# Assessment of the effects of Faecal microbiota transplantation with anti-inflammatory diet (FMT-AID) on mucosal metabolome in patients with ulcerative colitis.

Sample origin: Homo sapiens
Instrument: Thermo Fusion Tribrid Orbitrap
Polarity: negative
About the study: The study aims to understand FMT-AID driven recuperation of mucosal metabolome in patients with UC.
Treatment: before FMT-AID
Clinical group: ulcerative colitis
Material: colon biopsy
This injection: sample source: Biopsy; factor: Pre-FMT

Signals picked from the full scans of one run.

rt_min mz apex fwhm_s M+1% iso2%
0.99 118.9483 5.4e4 28 - -
0.99 96.9802 4.1e4 18 - -
0.99 303.8166 3.0e4 16 - -
0.99 399.0101 2.8e4 18 - -
0.99 321.0230 2.2e4 18 - -
0.99 138.9801 2.0e4 30 - -
0.99 541.0346 1.8e4 23 - -
0.99 136.8983 1.5e4 9 - -
0.99 475.0626 1.5e4 16 - -
1.02 303.0125 9.1e4 9 - -
1.02 252.9733 9.0e4 14 - -
1.02 71.0137 7.7e4 12 - -
1.02 133.0112 7.1e4 11 - -
1.02 133.0170 7.0e4 11 - -
1.02 325.0413 6.6e4 11 - -
1.02 132.9967 5.2e4 9 - -
1.02 133.0176 4.8e4 7 - -
1.02 214.9964 4.7e4 11 - -
1.02 304.1152 4.4e4 7 - -
1.02 190.9730 4.4e4 28 - -
1.02 343.0519 3.9e4 11 - -
1.02 350.9501 3.5e4 11 - -
1.02 221.9026 3.4e4 28 - -
1.02 142.9985 3.2e4 14 - -
1.02 232.9396 3.2e4 12 - -
1.02 505.0733 2.6e4 16 - -
1.02 257.0072 2.4e4 25 - -
1.02 460.9635 2.0e4 28 - -
1.02 315.8848 1.9e4 35 - -
1.05 257.8792 6.2e4 18 - -
1.05 133.0111 5.2e4 11 - -
1.05 323.0289 5.2e4 7 - -
1.05 211.0014 4.6e4 25 - -
1.05 259.8763 4.5e4 14 - -
1.05 357.0711 3.9e4 5 - -
1.05 293.8559 2.9e4 12 - -
1.05 237.0032 1.7e4 11 - -
1.08 582.0749 9.1e4 11 - -
1.08 125.0010 5.5e4 25 - -
1.08 148.0437 4.2e4 7 - -
1.08 89.0256 3.5e4 32 - -
1.08 517.9988 3.4e4 12 - -
1.08 443.0460 2.3e4 9 - -
1.08 295.8529 2.0e4 23 - -
1.08 280.9930 1.8e4 11 - -
1.08 199.8100 1.5e4 16 - -
1.11 448.0863 2.2e4 11 - -
1.11 348.9709 2.1e4 42 - -
1.14 611.1452 7.1e4 9 26 -
1.14 223.8316 5.3e4 44 - -
1.14 152.9958 5.2e4 46 - -
1.14 198.9179 4.0e4 42 - -
1.14 307.0480 4.0e4 12 - -
1.14 298.9106 3.7e4 34 - -
1.14 459.0679 3.4e4 39 - -
1.14 89.0153 2.8e4 5 - -
1.14 206.8700 2.5e4 37 - -
1.14 154.8687 2.4e4 46 - -
1.14 445.8877 2.1e4 42 - -
1.14 271.8270 2.1e4 32 - -
1.14 273.8241 2.0e4 27 - -
1.17 221.8345 7.8e4 42 - -
1.17 252.9054 3.4e4 41 - -
1.17 268.8704 2.8e4 39 - -
1.17 211.0492 2.0e4 7 - -
1.17 383.8876 1.7e4 37 - -
1.17 156.8657 1.7e4 35 - -
1.20 245.8105 6.4e4 28 - -
1.20 114.0243 3.8e4 21 - -
1.20 300.0398 3.3e4 48 - -
1.20 362.9865 2.3e4 23 - -
1.20 80.9167 2.0e4 44 - -
1.20 78.9187 1.9e4 35 - -
1.20 152.0231 1.5e4 9 - -
1.20 151.8741 1.1e4 23 - -
1.23 161.0262 8.8e4 19 - -
1.23 200.9335 4.5e4 34 - -
1.23 318.9783 3.8e4 46 - -
1.23 217.8834 3.4e4 16 - -
1.23 248.9784 2.3e4 37 - -
1.23 160.0299 2.0e4 18 - -
1.23 136.9176 1.5e4 34 - -
1.23 159.8600 1.4e4 53 - -
1.23 366.0575 1.2e4 11 - -
1.23 213.0170 1.0e4 28 - -
1.26 208.9536 4.0e4 30 - -
1.26 91.0285 3.8e4 32 - -
1.26 157.8627 3.7e4 41 - -
1.26 89.0259 3.2e4 34 - -
1.26 241.7580 1.7e4 28 - -
1.26 239.7604 1.3e4 7 - -
1.26 361.8765 1.2e4 21 - -
1.26 359.8794 1.1e4 23 - -
1.29 355.0550 2.4e4 11 - -
1.29 211.8940 1.9e4 21 - -
1.29 443.1076 1.9e4 16 - -
1.29 266.9890 1.8e4 44 - -
1.29 287.0523 1.8e4 37 - -
1.29 251.8631 1.6e4 23 - -
1.29 249.8661 1.5e4 21 - -
1.29 169.8994 1.5e4 27 - -
1.29 210.9507 1.3e4 25 - -
1.29 176.8367 1.2e4 41 - -
1.29 198.0254 1.2e4 32 - -
1.29 198.9247 1.1e4 18 - -
1.29 199.7736 8.5e3 11 - -
1.32 453.1001 3.9e4 16 - -
1.32 89.0149 3.5e4 18 - -
1.32 435.0896 3.3e4 18 - -
1.32 89.0340 2.5e4 11 - -
1.32 275.8896 2.0e4 28 - -
1.32 208.8670 1.7e4 48 - -
1.32 156.9674 1.5e4 20 - -
1.32 280.0364 1.5e4 16 - -
1.32 260.9253 1.4e4 21 - -
1.32 122.8940 1.3e4 48 - -
1.32 214.8841 1.2e4 36 - -
1.32 243.7554 1.1e4 32 - -
1.32 225.8286 9.8e3 12 - -
1.32 159.9391 9.2e3 16 - -
1.32 118.0509 8.1e3 14 - -
1.35 105.0192 8.8e4 14 - -
1.35 342.0426 6.3e4 18 19 -
1.35 91.0136 1.5e4 11 - -
1.38 89.0264 2.9e4 27 - -
1.38 377.0840 2.3e4 12 - -
1.38 279.0483 1.4e4 20 - -
1.38 188.8660 1.2e4 23 - -
1.38 385.0698 1.1e4 9 - -
1.38 254.9024 9.9e3 23 - -
1.38 194.9519 9.0e3 7 - -
1.41 439.0164 2.9e4 12 - -
1.41 96.9712 2.7e4 14 - -
1.41 274.8874 2.0e4 27 - -
1.41 574.9359 1.5e4 7 - -
1.41 207.0683 9.0e3 94 - -
1.41 369.9244 8.6e3 11 - -
1.44 231.8634 2.7e4 25 - -
1.44 421.0058 2.1e4 18 - -
1.44 336.8876 2.0e4 14 - -
1.44 398.9980 1.7e4 16 - -
1.44 195.8046 1.6e4 30 - -
1.44 367.9274 1.3e4 21 - -
1.44 152.9863 1.2e4 37 - -
1.44 218.8959 1.2e4 21 - -
1.44 330.8706 1.1e4 11 - -
1.44 278.8991 1.1e4 11 - -
1.44 436.9403 1.0e4 11 - -
1.44 403.9042 9.0e3 11 - -
1.47 503.0924 8.0e4 18 17 -
1.47 341.0301 4.5e4 18 - -
1.47 173.5386 4.0e4 12 - -
1.47 360.9983 3.7e4 20 - -
1.47 216.8988 3.6e4 37 - -
1.47 281.0434 2.3e4 20 - -
1.47 212.8869 1.9e4 41 - -
1.47 181.9472 1.8e4 16 - -
1.47 241.8922 1.7e4 20 - -
1.47 272.0179 1.3e4 7 - -
1.47 161.9136 1.3e4 21 - -
1.47 294.0000 1.3e4 9 - -
1.47 460.9982 1.2e4 11 - -
1.47 245.0071 9.8e3 12 - -
1.47 405.9009 9.3e3 14 - -
1.47 172.9857 9.2e3 11 - -
1.49 333.0942 9.2e4 20 18 -
1.49 306.0582 5.8e4 16 - -
1.49 164.9570 5.2e4 20 - -
1.49 208.9832 4.1e4 25 - -
1.49 216.9191 1.8e4 28 - -
1.49 434.0709 1.7e4 11 - -
1.49 259.0686 1.3e4 12 - -
1.49 473.0816 1.1e4 18 - -
1.49 413.0606 1.1e4 20 - -
1.52 223.9181 3.8e4 11 - -
1.52 148.9800 3.2e4 28 - -
1.52 328.0587 2.4e4 21 - -
1.52 444.0331 1.6e4 16 - -
1.52 566.1057 1.4e4 7 - -
1.52 239.9129 1.2e4 12 - -
1.52 225.9152 1.1e4 20 - -
1.52 273.9663 1.1e4 14 - -
1.52 582.0749 1.1e4 7 - -
1.52 88.0403 9.4e3 18 - -
1.55 157.0118 5.2e4 11 - -
1.55 218.9824 3.0e4 9 - -
1.55 347.9108 1.9e4 39 - -
1.55 233.9470 1.8e4 11 - -
1.55 114.0196 1.8e4 20 - -
1.55 226.9276 1.4e4 25 - -
1.55 166.0179 1.0e4 64 - -
1.58 327.0101 3.6e4 16 - -
1.58 166.9751 3.5e4 50 - -
1.58 286.9707 2.5e4 20 - -
1.58 91.0131 2.4e4 18 - -
1.58 231.9995 2.2e4 39 - -
1.58 613.1407 1.8e4 28 - -
1.58 383.1146 1.7e4 32 - -
1.58 187.8738 1.5e4 28 - -
1.58 296.9995 1.3e4 62 - -
